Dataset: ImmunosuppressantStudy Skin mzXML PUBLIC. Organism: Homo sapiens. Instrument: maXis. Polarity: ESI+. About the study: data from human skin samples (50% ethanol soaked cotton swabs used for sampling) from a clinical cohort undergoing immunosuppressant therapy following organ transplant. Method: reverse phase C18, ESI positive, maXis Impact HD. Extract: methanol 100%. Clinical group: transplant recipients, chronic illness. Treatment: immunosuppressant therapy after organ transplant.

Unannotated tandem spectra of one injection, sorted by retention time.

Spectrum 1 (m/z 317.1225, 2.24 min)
main peaks (> 20 %): m/z 166.065,167.071,178.062,179.036,182.057,183.060,192.076,194.057,195.062,197.081,198.085
other peaks (≤ 20 %): m/z 152.048,193.049,235.102

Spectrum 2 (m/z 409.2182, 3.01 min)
main peaks (> 20 %): m/z 407.205,409.219
other peaks (≤ 20 %): m/z 127.074,135.080,153.008,157.099,163.106,191.111,203.061,280.140,349.292,389.194,391.211,393.221

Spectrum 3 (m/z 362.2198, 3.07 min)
main peaks (> 20 %): m/z 89.062,93.106,128.065,152.078,162.067,167.071,177.114,181.049,183.072,232.079,251.084,252.085,272.223,288.909

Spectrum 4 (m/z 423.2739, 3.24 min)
main peaks (> 20 %): m/z 89.061,133.086,177.112
other peaks (≤ 20 %): m/z 102.068,134.088,139.035,196.086,221.136,233.070,239.148,251.077,262.123,277.095,421.213

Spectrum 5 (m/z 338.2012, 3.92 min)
main peaks (> 20 %): m/z 91.109,107.084,109.098,121.064,129.074,151.031,159.116,191.116,201.090,249.149,291.076,316.081,319.184,338.201

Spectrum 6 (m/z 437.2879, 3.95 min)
main peaks (> 20 %): m/z 435.235,435.271,437.286
other peaks (≤ 20 %): m/z 133.103,181.047,185.138,213.122,221.064,233.114,237.135,321.161,377.194,377.231,419.280

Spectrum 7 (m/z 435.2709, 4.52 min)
main peaks (> 20 %): m/z 433.257,435.271
other peaks (≤ 20 %): m/z 98.108,125.096,139.038,171.103,177.129,189.112,217.110,227.125,245.142,345.206,419.257,433.214

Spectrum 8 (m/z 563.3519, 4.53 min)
main peaks (> 20 %): m/z 561.343,563.354
other peaks (≤ 20 %): m/z 89.060,102.069,133.084,175.129,203.143,245.136,251.125,337.186,377.228,449.262,471.348,503.294

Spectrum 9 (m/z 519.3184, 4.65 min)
main peaks (> 20 %): m/z 97.103,125.067,125.096,135.081,151.108,156.086,213.126,217.143,245.148,293.139,335.188,501.293,503.322,517.307

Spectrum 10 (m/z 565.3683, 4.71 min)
main peaks (> 20 %): m/z 563.358,565.370
other peaks (≤ 20 %): m/z 129.070,163.071,175.106,177.055,178.063,217.145,219.102,223.128,251.126,475.280,562.343,563.273

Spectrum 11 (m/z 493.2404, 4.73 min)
main peaks (> 20 %): m/z 493.240
other peaks (≤ 20 %): m/z 93.072,139.114,151.111,193.090,249.109,250.113,277.141,283.150,305.135,377.223,451.268,491.259,491.292

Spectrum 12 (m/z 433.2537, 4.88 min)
main peaks (> 20 %): m/z 433.252
other peaks (≤ 20 %): m/z 93.071,121.064,123.135,133.098,175.106,185.129,211.135,217.081,227.131,277.140,291.144,319.186,431.240

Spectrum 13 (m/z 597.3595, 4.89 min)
main peaks (> 20 %): m/z 595.343,597.360
other peaks (≤ 20 %): m/z 107.090,137.098,169.089,197.079,225.114,227.127,283.105,382.220,395.201,409.173,423.199,594.317

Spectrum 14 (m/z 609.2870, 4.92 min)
main peaks (> 20 %): m/z 607.369,609.288
other peaks (≤ 20 %): m/z 125.095,135.083,145.101,167.110,213.072,291.168,369.228,401.209,421.182,423.192,451.205,607.308

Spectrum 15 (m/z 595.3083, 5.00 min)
main peaks (> 20 %): m/z 209.077,227.128,593.332,595.310
other peaks (≤ 20 %): m/z 125.096,133.088,149.099,151.074,351.173,407.205,409.217,421.219,423.196,436.199

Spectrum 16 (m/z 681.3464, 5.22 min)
main peaks (> 20 %): m/z 493.240,679.461,681.345
other peaks (≤ 20 %): m/z 155.105,227.128,239.127,267.116,271.166,409.218,437.212,438.222,569.230,643.374,679.342

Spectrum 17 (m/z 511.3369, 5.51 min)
main peaks (> 20 %): m/z 511.337
other peaks (≤ 20 %): m/z 93.070,95.086,125.095,145.097,163.111,173.105,184.106,189.109,189.136,201.159,323.213,373.195,467.260

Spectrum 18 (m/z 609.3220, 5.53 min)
main peaks (> 20 %): m/z 227.126,421.223,609.323
other peaks (≤ 20 %): m/z 123.041,125.094,169.115,175.108,189.111,195.098,209.115,283.087,423.224,437.208,607.383

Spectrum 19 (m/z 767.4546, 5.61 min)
main peaks (> 20 %): m/z 767.454
other peaks (≤ 20 %): m/z 151.110,157.082,161.136,227.128,397.216,437.211,471.298,511.339,579.345,596.386,609.347,765.414,765.436

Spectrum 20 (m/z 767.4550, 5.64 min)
main peaks (> 20 %): m/z 765.439,767.448
other peaks (≤ 20 %): m/z 95.087,125.098,153.094,211.096,227.111,227.133,367.183,423.257,490.714,579.352,581.326,764.433

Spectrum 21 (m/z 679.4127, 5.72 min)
main peaks (> 20 %): m/z 677.353,679.416
other peaks (≤ 20 %): m/z 184.074,195.137,249.109,291.197,405.230,451.233,453.247,491.317,492.306,677.300,677.391,677.450

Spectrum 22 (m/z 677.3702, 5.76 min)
main peaks (> 20 %): m/z 677.367
other peaks (≤ 20 %): m/z 161.134,167.107,184.075,189.114,209.116,223.139,227.129,240.141,271.130,367.223,515.319,675.364,675.402

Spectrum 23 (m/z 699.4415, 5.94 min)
main peaks (> 20 %): m/z 699.442
other peaks (≤ 20 %): m/z 107.089,119.085,121.102,141.098,173.119,293.207,309.205,369.231,435.267,511.336,667.377,681.428,697.423

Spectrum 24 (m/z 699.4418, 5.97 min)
main peaks (> 20 %): m/z 699.444
other peaks (≤ 20 %): m/z 119.087,184.069,189.111,227.126,277.210,283.260,309.267,319.222,415.234,437.224,679.372,679.417,697.430

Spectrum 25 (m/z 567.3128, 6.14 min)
main peaks (> 20 %): m/z 423.200,567.313
other peaks (≤ 20 %): m/z 89.062,107.082,123.079,125.094,181.122,189.105,193.118,211.095,379.209,437.212,564.308,565.346

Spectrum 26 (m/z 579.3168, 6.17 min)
main peaks (> 20 %): m/z 579.316
other peaks (≤ 20 %): m/z 133.090,147.117,191.102,195.097,227.202,286.191,331.193,370.229,391.209,393.211,437.249,577.331,577.367

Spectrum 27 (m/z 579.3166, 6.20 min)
main peaks (> 20 %): m/z 209.077,577.329,579.314
other peaks (≤ 20 %): m/z 121.103,128.060,135.082,147.079,215.099,227.127,284.694,305.145,391.207,393.223,435.193

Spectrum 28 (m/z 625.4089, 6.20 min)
main peaks (> 20 %): m/z 622.027,623.030,625.406
other peaks (≤ 20 %): m/z 151.110,175.118,227.123,283.261,331.957,437.215,465.305,477.987,540.002,541.007,559.023

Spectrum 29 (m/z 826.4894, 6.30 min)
main peaks (> 20 %): m/z 227.127,245.137,313.273,314.278,483.365
other peaks (≤ 20 %): m/z 97.103,171.103,189.113,228.130,246.142,247.141,283.265,311.298,484.371

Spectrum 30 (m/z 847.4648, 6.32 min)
main peaks (> 20 %): m/z 591.223,847.465
other peaks (≤ 20 %): m/z 177.109,184.074,193.121,209.119,227.129,325.188,445.247,659.418,683.363,685.408,765.619,842.150

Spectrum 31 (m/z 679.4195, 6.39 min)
main peaks (> 20 %): m/z 125.096,133.087,149.093,184.075,189.117,283.260,311.293,677.396,679.412
other peaks (≤ 20 %): m/z 217.120,227.129,284.264,367.210,676.385

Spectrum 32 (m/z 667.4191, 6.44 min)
main peaks (> 20 %): m/z 184.074,283.263,664.463,667.414
other peaks (≤ 20 %): m/z 125.095,221.133,237.163,239.138,285.269,311.297,409.221,557.343,663.472,665.414

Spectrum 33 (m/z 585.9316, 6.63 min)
main peaks (> 20 %): m/z 133.085,177.112,283.262,284.265
other peaks (≤ 20 %): m/z 89.061,102.067,117.094,221.135,239.155,253.145,283.176,333.187,525.281,569.319

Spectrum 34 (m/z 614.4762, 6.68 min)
main peaks (> 20 %): m/z 133.085,283.259,284.263
other peaks (≤ 20 %): m/z 87.044,89.059,102.065,113.057,117.091,177.110,221.135,255.230,283.172,421.237,569.305

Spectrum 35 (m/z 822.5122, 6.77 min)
main peaks (> 20 %): m/z 133.087,283.262,284.265
other peaks (≤ 20 %): m/z 87.045,89.061,131.071,177.111,188.104,255.231,265.169,283.173,311.295,333.190,820.532

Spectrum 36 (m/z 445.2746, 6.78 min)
main peaks (> 20 %): m/z 443.334
other peaks (≤ 20 %): m/z 93.064,95.085,119.092,140.153,155.146,163.155,217.116,255.234,256.235,265.259,291.192,381.240,390.290

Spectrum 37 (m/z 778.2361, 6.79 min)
main peaks (> 20 %): m/z 283.262,284.265
other peaks (≤ 20 %): m/z 89.060,117.090,133.087,177.111,221.139,255.233,283.173,311.294,331.176,377.213,421.241,775.445

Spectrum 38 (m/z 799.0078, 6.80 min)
main peaks (> 20 %): m/z 177.112,283.263
other peaks (≤ 20 %): m/z 117.091,131.066,133.086,178.119,184.071,255.232,284.265,311.294,437.239,481.257,795.544,796.548

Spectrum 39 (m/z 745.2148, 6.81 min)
main peaks (> 20 %): m/z 133.087,283.262
other peaks (≤ 20 %): m/z 89.061,115.073,177.112,188.107,221.137,227.129,283.177,284.265,285.269,311.295,377.210,421.244

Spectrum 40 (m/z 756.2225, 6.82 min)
main peaks (> 20 %): m/z 283.263,284.265
other peaks (≤ 20 %): m/z 89.060,133.086,144.077,177.111,184.075,221.141,311.294,333.191,377.218,429.368,753.472,753.524

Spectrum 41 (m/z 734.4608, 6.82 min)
main peaks (> 20 %): m/z 283.262,284.267
other peaks (≤ 20 %): m/z 89.060,133.085,134.088,144.079,155.099,177.112,184.072,210.116,255.230,256.233,311.293,731.442

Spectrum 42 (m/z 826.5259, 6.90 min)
main peaks (> 20 %): m/z 283.263,284.267,311.294
other peaks (≤ 20 %): m/z 89.061,133.086,177.111,184.073,227.128,284.177,285.848,293.218,331.167,823.519,826.521

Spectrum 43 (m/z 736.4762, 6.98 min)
main peaks (> 20 %): m/z 283.262,311.294,312.295
other peaks (≤ 20 %): m/z 89.061,133.086,144.077,177.112,178.117,188.102,221.140,283.174,331.164,733.457,736.471

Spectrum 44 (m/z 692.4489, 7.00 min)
main peaks (> 20 %): m/z 283.262,311.294
other peaks (≤ 20 %): m/z 89.061,133.085,151.113,177.113,184.072,221.137,227.127,284.267,312.301,377.212,507.374,692.453

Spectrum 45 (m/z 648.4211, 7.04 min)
main peaks (> 20 %): m/z 283.261,284.268,311.296
other peaks (≤ 20 %): m/z 80.054,89.063,133.086,147.119,177.111,184.073,227.124,283.176,333.186,645.396,645.428

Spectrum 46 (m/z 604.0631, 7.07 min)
main peaks (> 20 %): m/z 133.087,283.262,284.265,311.295
other peaks (≤ 20 %): m/z 89.061,144.077,177.111,261.131,307.183,312.297,333.185,349.271,601.411,602.407

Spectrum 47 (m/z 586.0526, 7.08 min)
main peaks (> 20 %): m/z 133.086,177.112,283.263,311.292
other peaks (≤ 20 %): m/z 89.061,188.104,207.790,227.127,251.132,283.175,284.267,312.297,333.185,583.393

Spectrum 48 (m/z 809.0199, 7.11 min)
main peaks (> 20 %): m/z 283.261,284.265
other peaks (≤ 20 %): m/z 89.061,133.085,166.091,177.112,221.139,283.172,309.191,311.292,312.298,327.289,421.239,807.482

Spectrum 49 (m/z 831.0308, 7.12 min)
main peaks (> 20 %): m/z 283.262,284.263,311.292
other peaks (≤ 20 %): m/z 89.059,133.085,177.112,184.074,189.110,312.300,377.206,501.314,501.351,503.334,829.512

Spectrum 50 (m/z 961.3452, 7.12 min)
main peaks (> 20 %): m/z 133.086,311.292
other peaks (≤ 20 %): m/z 89.059,166.088,175.096,177.110,199.093,307.257,309.283,311.359,312.297,328.197,631.404,632.411

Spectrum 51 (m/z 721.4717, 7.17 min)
main peaks (> 20 %): m/z 283.263
other peaks (≤ 20 %): m/z 89.060,133.086,177.113,188.103,221.139,283.176,284.266,285.269,311.294,312.296,377.214

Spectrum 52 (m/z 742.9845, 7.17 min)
main peaks (> 20 %): m/z 283.262
other peaks (≤ 20 %): m/z 89.060,133.086,177.113,188.103,221.138,227.129,284.266,285.267,311.294,312.299,377.211,455.301,595.328

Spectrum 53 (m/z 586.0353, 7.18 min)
main peaks (> 20 %): m/z 89.063,133.085,177.113,227.126,311.295,312.299,411.361
other peaks (≤ 20 %): m/z 125.096,134.093,243.118,311.351,377.211,471.294,583.372

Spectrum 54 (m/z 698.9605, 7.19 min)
main peaks (> 20 %): m/z 283.263
other peaks (≤ 20 %): m/z 89.060,133.086,177.112,284.266,311.294,312.296,377.215

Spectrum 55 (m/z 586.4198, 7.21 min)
main peaks (> 20 %): m/z 283.263
other peaks (≤ 20 %): m/z 89.062,109.103,110.060,133.088,177.114,199.097,284.267,285.269,289.132,311.296,333.196,377.216,411.364

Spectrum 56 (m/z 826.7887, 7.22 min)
main peaks (> 20 %): m/z 133.086,177.112,311.295,312.299
other peaks (≤ 20 %): m/z 87.049,89.060,164.106,166.090,184.072,221.141,268.272,283.261,313.299,377.216

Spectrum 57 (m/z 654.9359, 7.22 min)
main peaks (> 20 %): m/z 283.264
other peaks (≤ 20 %): m/z 89.061,133.087,177.112,284.267,311.294,377.215

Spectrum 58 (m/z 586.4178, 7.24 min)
main peaks (> 20 %): m/z 283.264
other peaks (≤ 20 %): m/z 133.087,177.113,284.267

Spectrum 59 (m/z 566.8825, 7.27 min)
main peaks (> 20 %): m/z 283.264
other peaks (≤ 20 %): m/z 133.086,284.267

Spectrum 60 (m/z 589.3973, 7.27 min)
main peaks (> 20 %): m/z 283.264,284.266
other peaks (≤ 20 %): m/z 89.060,133.087,177.113,285.270,377.214

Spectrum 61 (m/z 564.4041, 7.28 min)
main peaks (> 20 %): m/z 283.264
other peaks (≤ 20 %): m/z 133.086,284.267

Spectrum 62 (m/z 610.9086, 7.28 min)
main peaks (> 20 %): m/z 283.264
other peaks (≤ 20 %): m/z 95.084,133.086,177.115,199.096,281.252,284.266,285.270,311.295,312.299,333.189,377.217,421.244,608.410

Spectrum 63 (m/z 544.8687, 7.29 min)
main peaks (> 20 %): m/z 283.264
other peaks (≤ 20 %): m/z 133.086,284.266

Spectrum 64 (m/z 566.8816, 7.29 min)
main peaks (> 20 %): m/z 283.263
other peaks (≤ 20 %): m/z 89.060,133.087,177.112,284.266,285.269,377.214

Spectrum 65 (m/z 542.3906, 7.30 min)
main peaks (> 20 %): m/z 283.264
other peaks (≤ 20 %): m/z 133.086,284.267

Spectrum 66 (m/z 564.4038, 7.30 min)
main peaks (> 20 %): m/z 283.263
other peaks (≤ 20 %): m/z 89.061,133.086,177.111,284.267,285.269,311.295,377.216

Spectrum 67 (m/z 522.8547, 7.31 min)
main peaks (> 20 %): m/z 283.263
other peaks (≤ 20 %): m/z 133.087,284.266

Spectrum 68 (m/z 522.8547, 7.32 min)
main peaks (> 20 %): m/z 283.263
other peaks (≤ 20 %): m/z 133.086,284.266,285.269

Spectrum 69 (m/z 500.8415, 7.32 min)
main peaks (> 20 %): m/z 283.263
other peaks (≤ 20 %): m/z 133.086,284.266,285.268,377.212

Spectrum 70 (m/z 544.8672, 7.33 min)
main peaks (> 20 %): m/z 283.263
other peaks (≤ 20 %): m/z 80.056,89.060,95.086,133.085,163.147,177.112,233.071,284.267,285.271,311.297,333.189,377.214,421.243

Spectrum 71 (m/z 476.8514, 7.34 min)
main peaks (> 20 %): m/z 283.263,284.266
other peaks (≤ 20 %): m/z 89.060,95.086,133.087,285.268,377.213

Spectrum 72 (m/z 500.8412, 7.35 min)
main peaks (> 20 %): m/z 283.262
other peaks (≤ 20 %): m/z 89.060,133.086,284.266,285.268,333.187,377.215

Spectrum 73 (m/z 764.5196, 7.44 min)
main peaks (> 20 %): m/z 311.294,764.520
other peaks (≤ 20 %): m/z 89.061,133.085,177.119,283.171,283.263,284.266,285.270,312.297,313.298,595.327,761.492,762.491

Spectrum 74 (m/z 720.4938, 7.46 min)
main peaks (> 20 %): m/z 283.261,311.293,312.295,720.490
other peaks (≤ 20 %): m/z 89.060,117.091,133.086,177.111,283.175,284.267,313.301,377.209,717.467,718.493

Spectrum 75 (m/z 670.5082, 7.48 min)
main peaks (> 20 %): m/z 283.262,284.267
other peaks (≤ 20 %): m/z 89.061,133.086,177.113,184.071,285.269,311.295,312.296,421.237,667.450,668.461

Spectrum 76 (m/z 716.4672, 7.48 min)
main peaks (> 20 %): m/z 283.262,311.294,312.297
other peaks (≤ 20 %): m/z 89.061,133.086,177.111,221.137,227.128,283.176,284.265,313.297,333.189,377.213,421.244

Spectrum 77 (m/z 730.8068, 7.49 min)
main peaks (> 20 %): m/z 283.261,311.294,312.296
other peaks (≤ 20 %): m/z 87.046,89.058,133.087,177.113,199.093,283.176,284.266,333.180,377.210,415.234,421.237

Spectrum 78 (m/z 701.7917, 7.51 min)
main peaks (> 20 %): m/z 133.086,283.261,311.293,312.297
other peaks (≤ 20 %): m/z 87.042,121.102,177.111,221.140,245.146,284.262,377.212,421.242,499.329,657.369

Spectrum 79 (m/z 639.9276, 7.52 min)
main peaks (> 20 %): m/z 133.085,283.263,297.276,298.277,311.293,312.298,636.953
other peaks (≤ 20 %): m/z 177.115,221.136,331.227,485.310,593.367,637.399,637.440

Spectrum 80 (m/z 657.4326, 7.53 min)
main peaks (> 20 %): m/z 311.293
other peaks (≤ 20 %): m/z 89.060,133.086,177.111,191.177,221.137,283.174,283.263,309.282,312.297,317.170,377.212,421.240,655.462

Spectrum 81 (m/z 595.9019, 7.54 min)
main peaks (> 20 %): m/z 297.279,298.282
other peaks (≤ 20 %): m/z 89.059,133.084,137.063,177.110,197.087,283.265,299.285,311.290,319.231,377.212,593.402,594.401

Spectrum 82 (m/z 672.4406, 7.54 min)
main peaks (> 20 %): m/z 283.263,311.294
other peaks (≤ 20 %): m/z 89.061,133.087,177.112,221.137,243.118,283.176,312.297,313.300,375.201,401.230,613.330,672.450

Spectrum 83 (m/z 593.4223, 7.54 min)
main peaks (> 20 %): m/z 297.278
other peaks (≤ 20 %): m/z 87.044,133.086,133.108,161.102,168.957,177.191,283.260,298.280,311.297,334.188,351.286,465.285,591.385

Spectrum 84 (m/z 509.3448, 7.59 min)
main peaks (> 20 %): m/z 297.279,509.343
other peaks (≤ 20 %): m/z 95.036,109.101,173.122,191.180,193.127,253.108,298.280,313.277,343.243,360.241,366.236,507.327

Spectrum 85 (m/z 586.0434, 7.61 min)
main peaks (> 20 %): m/z 311.294,312.297
other peaks (≤ 20 %): m/z 89.061,95.086,133.086,177.114,221.139,283.264,333.190,375.194,377.212,421.240,513.342,569.319

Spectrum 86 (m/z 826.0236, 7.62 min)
main peaks (> 20 %): m/z 311.294,312.299,826.022
other peaks (≤ 20 %): m/z 89.061,133.086,177.112,184.073,283.263,313.301,377.214,421.243,423.305,822.558,823.539

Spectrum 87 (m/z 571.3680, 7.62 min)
main peaks (> 20 %): m/z 311.296,312.298
other peaks (≤ 20 %): m/z 89.061,133.087,177.112,221.138,313.271,333.185,369.351,378.216,421.241,485.308,568.326,569.413

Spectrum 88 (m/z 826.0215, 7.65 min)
main peaks (> 20 %): m/z 283.263,311.293,312.296,826.018
other peaks (≤ 20 %): m/z 89.060,133.086,177.112,184.072,232.130,313.298,377.213,421.291,823.544,824.046

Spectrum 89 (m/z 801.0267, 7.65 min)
main peaks (> 20 %): m/z 311.294,312.297
other peaks (≤ 20 %): m/z 89.061,133.086,177.113,221.137,283.264,313.300

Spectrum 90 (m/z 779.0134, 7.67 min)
main peaks (> 20 %): m/z 311.294
other peaks (≤ 20 %): m/z 89.060,133.086,177.112,283.262,312.297,421.289,776.516,777.028

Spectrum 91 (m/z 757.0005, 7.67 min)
main peaks (> 20 %): m/z 311.294,312.297
other peaks (≤ 20 %): m/z 89.060,133.086,177.112,283.262,377.215
